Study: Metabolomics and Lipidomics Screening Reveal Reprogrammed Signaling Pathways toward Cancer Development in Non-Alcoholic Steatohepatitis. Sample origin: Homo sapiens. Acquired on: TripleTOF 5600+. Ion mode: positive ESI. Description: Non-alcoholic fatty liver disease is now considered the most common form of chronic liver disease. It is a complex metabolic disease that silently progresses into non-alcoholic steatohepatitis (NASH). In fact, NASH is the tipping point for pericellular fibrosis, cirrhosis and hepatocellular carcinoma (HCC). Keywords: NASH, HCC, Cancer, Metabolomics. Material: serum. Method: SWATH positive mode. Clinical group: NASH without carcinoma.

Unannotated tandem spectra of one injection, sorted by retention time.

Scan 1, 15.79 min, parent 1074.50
506.273	35
974.247	36
990.129	42
1055.957	37
1056.073	37
1057.362	48
1058.131	48
1058.487	43
1062.235	75
1062.623	100
1065.760	32
1066.372	48
1066.781	51
1069.320	57

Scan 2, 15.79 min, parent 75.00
51.024	4
53.002	15
56.051	11
59.049	100
60.052	4
60.066	4
60.082	6
61.030	11
65.046	5
67.058	5
69.043	20
70.065	10
72.041	4
72.080	4

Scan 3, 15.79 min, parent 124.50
58.066	69
59.050	32
59.074	19
65.040	16
69.071	9
70.064	6
72.082	7
73.066	9
77.038	8
108.085	6
118.087	100
119.090	12
121.032	17
122.099	6

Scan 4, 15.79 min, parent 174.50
79.053	24
84.960	23
121.026	18
133.065	20
135.044	57
149.023	77
151.116	22
158.099	37
158.152	100
162.115	18
163.037	25
168.122	19
171.111	18
172.106	22

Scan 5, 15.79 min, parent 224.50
73.065	19
77.039	24
79.054	21
91.055	37
93.070	25
149.024	100
159.065	27
165.053	23
177.056	22
205.160	86
214.255	51
217.107	26
219.172	21
220.187	28

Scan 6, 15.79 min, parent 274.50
57.071	3
106.087	2
112.896	3
121.030	3
133.100	3
149.025	100
150.029	13
161.101	2
205.086	7
227.198	3
256.235	2
256.302	18
257.304	4
270.282	3

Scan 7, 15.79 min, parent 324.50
59.050	30
112.895	33
133.095	23
171.113	20
173.153	30
279.229	72
280.238	23
297.245	19
307.246	67
308.252	18
312.324	100
313.219	21
313.330	31
314.340	50

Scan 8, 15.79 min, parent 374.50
85.030	17
105.071	9
149.024	14
264.269	11
268.265	8
311.223	8
353.209	38
354.213	7
355.078	7
355.260	12
369.190	7
370.298	100
371.300	29
372.308	7

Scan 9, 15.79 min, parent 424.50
119.086	100
120.089	13
135.081	36
185.114	9
257.075	7
281.137	14
387.178	6
405.261	7
409.161	17
414.221	13
415.211	94
416.214	30
417.214	9
421.230	6

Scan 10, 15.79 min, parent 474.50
119.087	6
184.074	23
341.020	6
415.211	10
426.324	7
445.125	7
450.301	6
453.170	100
454.175	33
455.170	17
460.273	9
462.347	13
468.312	61
469.315	17

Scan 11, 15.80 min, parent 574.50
497.212	25
552.402	27
553.187	61
554.376	26
556.286	100
560.293	27
561.343	38
562.322	38
563.340	35
564.342	22
566.298	25
567.263	21
571.275	21
572.342	21

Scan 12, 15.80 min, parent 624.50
221.082	23
266.997	18
281.051	15
355.066	84
356.070	22
357.064	14
607.388	17
608.289	18
610.182	100
611.182	74
612.182	70
614.188	17
615.299	15
622.347	16

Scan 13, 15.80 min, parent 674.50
221.084	36
341.015	84
429.085	100
430.089	52
652.319	58
652.401	42
653.405	42
657.335	55
659.218	38
660.421	55
661.278	49
669.180	56
671.361	58
672.385	48

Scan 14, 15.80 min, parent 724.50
184.073	64
425.143	11
682.453	10
702.361	10
703.574	100
704.578	49
705.587	9
708.369	10
708.448	13
710.312	13
714.412	10
715.382	15
717.375	11
718.394	14

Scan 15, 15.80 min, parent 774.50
184.075	65
281.049	32
409.164	37
437.197	47
453.166	95
758.220	100
759.230	96
760.222	68
760.578	65
761.224	52
762.196	35
764.367	65
768.569	28
769.323	28

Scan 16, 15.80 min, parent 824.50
184.077	32
425.136	54
437.199	30
453.168	100
454.177	36
805.373	25
806.580	63
807.555	29
807.597	43
809.443	40
810.607	36
815.399	32
816.342	28
819.470	25

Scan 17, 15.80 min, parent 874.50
453.166	100
454.169	49
506.279	46
656.515	55
658.473	36
718.381	42
853.449	44
853.955	37
857.273	46
858.301	40
858.468	60
864.420	51
865.632	37
871.497	70

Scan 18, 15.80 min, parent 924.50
416.211	100
690.375	63
752.333	50
770.316	80
780.281	51
902.361	72
905.526	52
906.485	69
909.262	69
910.246	75
910.529	58
913.531	52
920.251	52
921.998	58

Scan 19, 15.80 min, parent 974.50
398.204	55
416.216	74
620.456	50
710.357	53
740.295	57
782.287	53
900.185	100
902.198	66
922.165	52
954.545	53
956.163	74
963.408	59
968.580	53
971.971	65

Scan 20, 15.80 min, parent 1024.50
416.212	89
506.286	67
886.216	56
936.233	49
960.161	53
974.239	59
990.131	53
1002.269	100
1008.286	60
1010.400	74
1013.495	60
1016.500	51
1020.611	61
1021.594	61

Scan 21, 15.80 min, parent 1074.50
416.208	91
702.399	50
741.525	51
1052.051	68
1054.253	61
1054.737	61
1056.547	100
1057.477	96
1058.042	68
1059.604	52
1060.324	68
1062.092	72
1070.586	83
1070.767	52

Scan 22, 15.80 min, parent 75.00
50.015	2
51.023	2
53.004	12
53.041	3
55.054	3
58.064	4
59.051	100
60.053	16
61.037	13
65.041	3
68.051	4
69.045	23
70.064	10
73.064	3

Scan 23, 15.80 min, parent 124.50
58.065	42
59.049	29
59.072	19
65.040	15
72.082	24
73.065	15
93.062	8
114.091	12
118.087	100
119.090	10
120.082	9
121.032	14
121.081	8
122.098	6

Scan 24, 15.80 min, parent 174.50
77.037	17
93.057	26
105.068	19
107.049	24
117.065	18
133.065	20
135.043	36
135.101	21
149.021	56
152.144	16
158.094	15
158.151	100
162.109	22
170.096	25

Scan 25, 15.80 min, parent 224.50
91.056	26
141.002	30
149.024	100
159.069	38
165.057	56
177.058	31
205.159	95
206.162	31
207.166	27
214.255	44
217.110	36
219.176	40
220.182	23
222.116	38

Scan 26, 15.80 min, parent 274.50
57.068	4
106.085	5
121.030	3
149.023	100
150.027	12
201.046	3
205.087	7
227.196	3
250.178	3
253.136	3
256.228	3
256.302	23
257.307	4
270.284	3

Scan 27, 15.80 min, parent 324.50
59.051	30
112.895	29
133.094	19
173.153	23
279.231	100
295.219	25
297.244	31
301.140	29
307.250	62
308.248	23
310.237	33
312.324	98
314.342	31
317.120	25

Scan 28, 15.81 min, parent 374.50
85.027	14
105.070	11
149.024	14
264.271	7
311.220	6
352.247	7
353.209	33
354.214	8
358.300	8
365.169	7
365.286	10
370.296	100
371.103	7
371.297	25

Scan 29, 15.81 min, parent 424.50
119.086	100
120.089	12
135.081	29
147.068	6
257.075	6
281.140	14
387.181	8
405.264	6
409.158	23
414.219	7
415.213	81
416.216	33
417.227	7
421.234	7

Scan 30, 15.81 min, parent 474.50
104.108	6
119.087	7
184.074	21
341.021	6
415.213	6
444.336	7
445.122	9
453.170	100
454.173	40
455.169	19
460.268	11
462.341	15
468.312	52
469.314	19

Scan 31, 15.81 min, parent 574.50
551.341	57
553.195	85
553.257	40
555.371	70
556.275	100
556.421	40
557.306	47
558.294	64
560.223	58
562.323	96
563.340	81
564.355	43
568.275	86
569.284	95

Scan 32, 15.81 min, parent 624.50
221.083	15
266.997	9
281.048	17
355.068	59
356.067	27
357.066	17
610.184	100
611.179	43
611.350	10
612.183	54
613.170	19
613.318	12
617.297	9
619.365	9

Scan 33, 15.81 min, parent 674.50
221.084	35
341.018	86
355.072	48
409.170	39
429.087	100
430.092	55
431.087	39
651.388	34
652.306	57
654.324	37
657.298	30
663.402	53
665.416	31
667.167	31

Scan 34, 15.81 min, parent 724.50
184.076	91
409.160	14
437.196	17
453.171	19
682.468	21
703.372	15
703.575	100
704.572	64
705.596	18
708.461	15
710.377	22
715.309	15
715.429	13
718.535	21

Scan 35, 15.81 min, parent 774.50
184.075	93
425.147	49
437.192	73
453.170	75
739.376	37
756.560	38
758.234	86
759.220	86
760.225	72
760.606	100
762.488	45
764.374	33
767.357	42
769.288	42

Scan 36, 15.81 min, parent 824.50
184.072	32
425.140	62
437.192	41
453.169	100
631.583	39
806.455	36
806.577	64
807.578	52
810.364	44
810.580	42
815.394	34
817.424	56
818.360	50
822.413	36

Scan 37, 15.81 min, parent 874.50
437.187	32
453.171	100
616.441	31
676.374	34
678.402	47
852.556	30
854.405	42
857.271	53
857.561	30
858.304	30
862.441	52
864.601	32
870.377	37
871.441	32

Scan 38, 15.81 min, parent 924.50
692.383	93
694.362	60
698.365	69
710.346	72
768.321	63
812.324	100
814.281	71
862.286	73
906.246	62
908.288	62
910.258	56
912.247	56
920.473	82
922.404	63

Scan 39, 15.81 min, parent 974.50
416.222	71
506.271	59
645.319	85
708.347	60
750.337	54
902.195	67
904.191	63
957.456	81
961.514	58
964.108	58
964.709	69
969.293	100
969.548	85
970.659	69

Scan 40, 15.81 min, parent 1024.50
416.220	75
417.208	62
890.327	60
954.141	62
972.184	70
974.109	83
1006.088	87
1010.767	64
1012.568	79
1014.494	80
1015.041	100
1017.697	60
1020.349	56
1021.439	56

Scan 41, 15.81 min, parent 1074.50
416.209	76
798.305	49
912.229	53
990.121	55
992.140	62
1051.857	71
1057.746	54
1058.900	57
1059.493	54
1062.335	54
1066.177	100
1071.451	50
1071.600	57
1071.847	64

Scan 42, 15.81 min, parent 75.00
51.022	5
53.001	7
58.026	4
58.066	4
59.049	100
60.048	3
61.037	7
65.039	4
69.043	15
70.065	3
72.078	4

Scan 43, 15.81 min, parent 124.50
55.053	8
58.065	59
59.048	15
59.072	22
65.038	18
72.081	15
73.064	15
91.054	11
108.074	8
114.091	10
117.081	8
118.085	100
121.030	20
122.096	10

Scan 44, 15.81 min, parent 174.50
73.066	22
107.049	16
112.897	19
115.056	18
133.067	26
135.046	49
135.104	19
141.067	19
146.095	19
149.024	50
157.091	25
158.099	21
158.155	100
163.043	22

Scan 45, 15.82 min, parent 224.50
91.058	30
93.071	27
129.072	30
145.100	27
149.025	100
159.067	57
165.057	55
177.055	24
203.065	24
205.158	78
211.171	31
214.254	56
217.110	28
220.184	44

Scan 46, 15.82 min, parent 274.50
57.070	4
106.085	4
121.028	3
121.100	3
149.022	100
150.025	11
201.044	3
205.082	7
227.200	4
252.132	3
256.232	4
256.299	18
257.303	4
270.279	4

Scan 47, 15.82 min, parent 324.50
59.050	86
91.054	37
95.084	47
112.895	95
279.232	100
280.235	42
297.248	49
301.223	37
307.249	77
310.241	42
312.331	85
314.346	82
317.117	37
321.142	36

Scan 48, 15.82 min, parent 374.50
85.030	14
105.070	16
149.023	18
264.269	11
353.207	43
354.212	13
355.219	9
358.288	12
365.147	10
365.281	12
366.264	9
369.143	9
370.295	100
371.299	38

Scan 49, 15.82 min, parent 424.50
105.071	6
112.898	5
119.087	100
120.091	12
135.081	33
281.141	10
387.181	8
409.164	22
410.172	6
414.222	6
415.213	83
416.216	29
417.214	7
421.243	6

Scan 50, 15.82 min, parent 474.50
119.087	7
184.074	22
341.020	9
415.213	7
426.321	8
444.330	9
445.120	8
453.167	100
454.173	42
455.169	18
460.263	12
462.340	14
468.307	51
469.315	16

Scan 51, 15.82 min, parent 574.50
553.180	86
554.206	34
556.288	100
557.268	41
560.310	39
561.308	43
562.325	100
563.371	61
564.332	74
565.316	40
567.319	36
569.296	32
570.368	42
572.290	33

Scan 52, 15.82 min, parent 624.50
221.085	13
281.049	13
337.245	8
355.070	53
356.072	18
357.069	9
609.352	11
610.179	100
611.186	65
612.180	52
613.177	18
614.334	8
615.259	8
615.430	9

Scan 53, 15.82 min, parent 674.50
341.023	56
355.073	48
357.072	43
409.160	77
429.089	100
431.093	41
657.383	38
660.318	56
661.291	40
661.456	45
663.255	44
663.425	66
668.351	46
672.353	40

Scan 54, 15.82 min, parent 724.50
184.074	59
409.166	15
425.138	11
437.191	14
684.447	8
701.404	8
701.555	8
703.308	11
703.380	11
703.573	100
704.573	41
707.460	8
720.331	13
721.425	9

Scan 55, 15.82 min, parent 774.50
184.072	52
437.198	47
453.169	36
729.301	35
758.217	86
758.575	42
759.234	48
760.583	100
761.220	40
762.379	39
764.355	43
765.351	72
769.297	48
769.580	37

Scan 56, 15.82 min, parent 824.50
425.133	63
437.193	47
453.168	92
658.442	31
806.569	100
807.581	84
808.587	48
810.284	47
810.589	57
811.611	32
817.440	38
818.528	84
820.522	45
822.261	45

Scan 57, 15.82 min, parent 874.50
453.166	100
598.481	45
660.411	42
675.442	69
680.402	48
778.340	65
792.315	46
851.459	71
852.267	53
852.490	74
857.300	65
859.424	45
864.057	45
867.369	48

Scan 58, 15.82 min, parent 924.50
416.218	63
662.432	65
676.393	78
692.361	72
694.377	99
754.309	72
766.305	85
840.246	64
906.240	86
908.259	73
909.276	73
915.392	80
917.337	90
918.480	100

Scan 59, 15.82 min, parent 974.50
416.211	66
690.383	85
702.328	94
900.219	89
914.173	66
918.197	74
952.933	75
954.147	100
956.341	67
962.140	76
964.490	67
965.443	76
968.498	84
971.520	67

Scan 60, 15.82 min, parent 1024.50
416.218	52
702.355	46
956.184	69
1003.268	57
1004.130	47
1004.574	41
1007.384	41
1010.237	47
1014.096	39
1014.441	42
1016.134	47
1018.436	36
1018.605	39
1022.579	100

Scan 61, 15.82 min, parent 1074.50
416.212	81
816.410	62
962.110	49
1051.093	59
1053.489	55
1054.589	66
1056.061	48
1056.204	66
1057.168	56
1057.267	51
1060.140	96
1065.544	100
1066.076	52
1071.662	56

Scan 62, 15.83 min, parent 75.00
53.002	14
53.038	7
56.051	7
59.051	100
60.050	13
60.083	10
61.028	10
61.041	3
65.040	4
69.045	26
70.042	3
70.065	10
72.081	6
73.051	8

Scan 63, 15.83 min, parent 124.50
58.066	74
59.050	20
59.073	21
65.038	13
70.068	8
72.082	15
73.066	10
77.040	10
91.056	8
114.088	10
118.088	100
119.086	14
121.029	8
122.095	14

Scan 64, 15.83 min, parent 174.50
59.048	25
73.065	25
107.048	23
117.071	32
133.066	27
135.045	52
135.104	26
149.024	64
158.154	100
159.161	27
162.109	27
163.041	37
171.114	23
172.114	28

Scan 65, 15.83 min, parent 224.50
91.053	31
93.071	25
149.024	100
159.067	36
165.058	38
177.055	25
205.160	85
208.178	24
214.089	21
214.253	66
217.111	33
219.172	35
220.188	30
222.116	37

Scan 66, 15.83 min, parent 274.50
57.071	3
88.078	4
106.087	10
121.028	3
149.023	100
150.027	14
205.086	7
227.203	6
239.153	3
256.225	3
256.301	20
257.303	4
258.121	3
270.280	5

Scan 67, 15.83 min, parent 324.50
59.051	22
112.894	44
201.123	20
277.215	34
279.233	100
299.219	23
307.244	53
310.235	46
311.236	32
312.329	74
313.331	38
314.342	46
315.196	29
317.120	23

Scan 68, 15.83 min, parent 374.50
85.028	14
105.071	12
149.025	16
203.062	10
264.269	9
351.934	11
353.211	43
354.217	15
355.258	14
356.077	9
365.284	10
370.299	100
371.302	35
372.312	9

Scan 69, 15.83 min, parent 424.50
105.071	9
107.085	7
112.895	9
119.086	100
120.089	11
135.080	28
281.140	7
387.178	7
406.361	6
409.163	18
410.159	6
414.212	7
415.214	63
416.217	19

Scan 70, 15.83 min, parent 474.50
104.108	6
119.086	7
184.074	20
341.019	10
415.212	6
426.321	7
445.123	7
453.168	100
454.172	34
455.171	16
460.268	8
462.340	11
468.309	44
469.307	19

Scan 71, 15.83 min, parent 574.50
310.233	37
497.213	26
552.298	25
553.185	32
556.277	100
557.283	74
562.336	56
563.322	55
564.338	38
566.419	27
567.266	30
568.290	25
569.245	49
570.269	24

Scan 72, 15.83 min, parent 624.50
221.087	23
281.056	19
340.685	17
355.071	87
356.077	34
357.065	26
604.443	24
607.412	14
610.183	100
611.187	86
612.178	75
613.188	30
615.193	13
620.411	22

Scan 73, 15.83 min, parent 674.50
221.085	55
341.018	63
355.069	49
409.164	100
410.163	49
429.092	78
430.091	49
431.092	49
651.203	45
651.382	47
652.326	51
659.292	51
661.270	42
666.384	57

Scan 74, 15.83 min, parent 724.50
112.897	10
184.074	68
425.140	10
453.164	12
683.453	9
702.370	11
702.555	10
703.576	100
704.576	36
705.308	11
705.576	14
706.399	16
707.343	20
717.372	12

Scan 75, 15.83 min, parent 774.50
184.072	100
281.050	35
409.161	39
437.192	64
756.554	36
758.224	99
759.230	64
760.228	67
760.593	66
761.435	54
761.582	65
769.303	44
771.312	35
772.490	33

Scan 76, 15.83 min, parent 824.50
184.072	35
425.131	70
437.199	25
453.164	100
454.169	28
455.177	34
805.532	26
806.562	78
809.479	24
810.593	29
815.340	39
818.510	39
819.301	34
822.519	24

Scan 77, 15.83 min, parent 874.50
453.167	94
544.511	57
600.482	51
618.438	77
654.520	69
782.345	55
853.471	65
854.236	100
855.428	61
856.483	65
857.342	76
860.499	86
867.519	50
868.496	65

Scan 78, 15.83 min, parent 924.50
506.264	46
676.418	55
692.380	61
698.366	64
752.328	69
768.322	100
804.317	71
808.281	50
840.259	73
916.345	79
917.358	56
921.475	50
922.023	53
922.794	45

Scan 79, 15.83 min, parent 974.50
416.207	51
694.397	50
696.385	53
828.286	49
846.245	100
898.212	74
908.432	51
916.161	51
956.165	56
960.630	44
965.187	53
968.045	47
970.549	82
970.857	53

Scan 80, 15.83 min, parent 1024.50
416.205	82
694.379	39
958.175	51
977.391	46
1002.379	64
1004.128	52
1005.883	44
1005.999	41
1006.456	53
1009.523	100
1010.895	53
1012.043	56
1016.518	53
1017.562	44

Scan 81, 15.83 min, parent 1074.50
416.216	37
986.148	38
1051.207	43
1055.298	61
1057.746	30
1060.219	39
1061.024	35
1061.384	39
1061.999	35
1063.545	100
1065.564	35
1070.729	55
1071.043	52
1072.672	30

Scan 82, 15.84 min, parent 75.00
51.021	2
53.002	12
53.039	5
55.055	2
57.039	2
59.050	100
60.079	8
61.030	13
63.995	3
69.044	25
70.069	4
72.043	5

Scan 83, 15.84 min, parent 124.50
58.066	60
59.051	23
59.074	23
65.040	12
73.064	13
77.039	8
79.056	6
89.059	8
91.055	7
93.059	8
103.055	8
109.012	7
118.086	100
121.032	14

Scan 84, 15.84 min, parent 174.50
73.066	29
77.039	19
91.054	16
131.088	25
135.046	55
135.103	17
149.025	69
150.032	17
158.096	35
158.155	100
162.114	16
163.124	19
171.103	16
172.104	18

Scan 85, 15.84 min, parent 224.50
77.038	22
91.053	23
93.069	23
129.069	21
149.024	100
159.066	33
165.055	34
177.055	22
177.127	20
197.086	21
205.159	74
214.254	40
217.106	22
220.183	39

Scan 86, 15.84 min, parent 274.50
57.070	4
88.077	5
106.087	9
121.028	4
149.024	100
150.026	10
201.046	3
205.087	6
227.201	6
253.147	2
256.229	4
256.300	20
257.305	4
270.244	3

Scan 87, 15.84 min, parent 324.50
59.053	36
112.896	43
114.892	27
279.231	100
280.228	31
289.268	28
297.235	38
307.249	51
310.236	88
312.328	98
313.227	31
314.340	56
317.115	65
318.278	24

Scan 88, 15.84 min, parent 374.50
85.030	15
105.071	19
121.103	8
135.108	8
149.025	17
203.061	8
264.273	10
311.228	8
353.207	38
365.282	12
368.165	8
370.299	100
371.303	33
372.302	12

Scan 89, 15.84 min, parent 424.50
105.069	7
119.085	100
120.088	10
133.074	7
135.080	29
185.117	11
281.138	11
387.179	10
397.305	6
409.161	23
414.215	7
415.210	92
416.209	26
421.237	6

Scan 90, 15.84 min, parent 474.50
184.073	20
341.019	9
415.210	7
426.319	10
444.334	6
445.119	8
453.169	100
454.173	36
455.169	17
460.266	8
462.339	16
468.308	42
469.306	14
472.270	6

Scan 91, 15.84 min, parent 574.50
310.238	83
336.684	25
371.111	25
553.191	58
553.418	24
555.259	36
556.287	100
557.271	23
561.320	27
562.339	48
563.336	47
564.352	37
565.348	34
567.248	34
